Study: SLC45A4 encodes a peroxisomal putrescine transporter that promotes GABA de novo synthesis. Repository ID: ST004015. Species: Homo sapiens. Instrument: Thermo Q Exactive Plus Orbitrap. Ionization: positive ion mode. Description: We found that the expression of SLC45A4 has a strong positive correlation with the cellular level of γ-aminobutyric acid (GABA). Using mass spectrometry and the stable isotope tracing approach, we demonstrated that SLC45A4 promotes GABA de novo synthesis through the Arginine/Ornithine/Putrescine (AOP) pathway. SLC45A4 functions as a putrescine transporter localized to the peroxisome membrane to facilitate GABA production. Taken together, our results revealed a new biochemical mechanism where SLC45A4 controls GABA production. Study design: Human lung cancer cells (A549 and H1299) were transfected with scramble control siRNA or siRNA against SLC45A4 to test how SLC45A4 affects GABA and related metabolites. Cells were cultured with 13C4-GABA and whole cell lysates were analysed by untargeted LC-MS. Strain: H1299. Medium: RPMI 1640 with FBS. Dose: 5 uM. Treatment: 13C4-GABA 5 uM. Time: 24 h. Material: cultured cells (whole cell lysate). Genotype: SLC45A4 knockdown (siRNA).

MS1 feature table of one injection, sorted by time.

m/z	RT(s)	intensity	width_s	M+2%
228.971	387	3.9e4	6	-
284.185	387	3.7e4	10	-
180.951	387	3.6e4	9	-
146.980	388	1.8e5	13	-
245.042	388	1.5e5	18	-
480.978	388	1.0e5	3	-
103.043	388	8.4e4	5	-
121.067	388	7.8e4	5	-
362.225	388	7.7e4	15	-
119.073	388	6.9e4	5	-
150.112	388	6.6e4	13	-
186.024	388	6.3e4	14	-
202.180	388	6.2e4	17	-
115.123	388	6.0e4	16	-
316.985	388	5.6e4	12	-
169.133	388	3.5e4	8	-
98.072	388	3.4e4	10	-
90.092	388	9.8e4	17	-
72.081	388	5.5e4	18	-
243.045	388	4.6e4	14	-
203.056	388	4.2e4	3	-
314.084	388	3.8e4	1	-
223.096	388	3.8e4	8	-
263.978	388	4.3e4	1	-
224.979	388	4.3e4	2	-
296.957	388	4.0e4	2	-
378.959	389	8.6e4	3	-
322.005	389	8.2e4	3	-
518.947	389	6.6e4	2	-
116.986	389	5.6e4	12	-
179.995	389	5.0e4	3	-
280.979	389	4.8e4	2	-
302.915	389	4.8e4	2	-
342.960	389	3.5e4	2	-
322.989	389	2.5e5	3	-
364.016	389	2.4e5	3	-
318.947	389	1.5e5	3	-
218.943	389	1.4e5	4	-
265.956	389	6.7e4	2	-
460.962	389	6.5e4	2	-
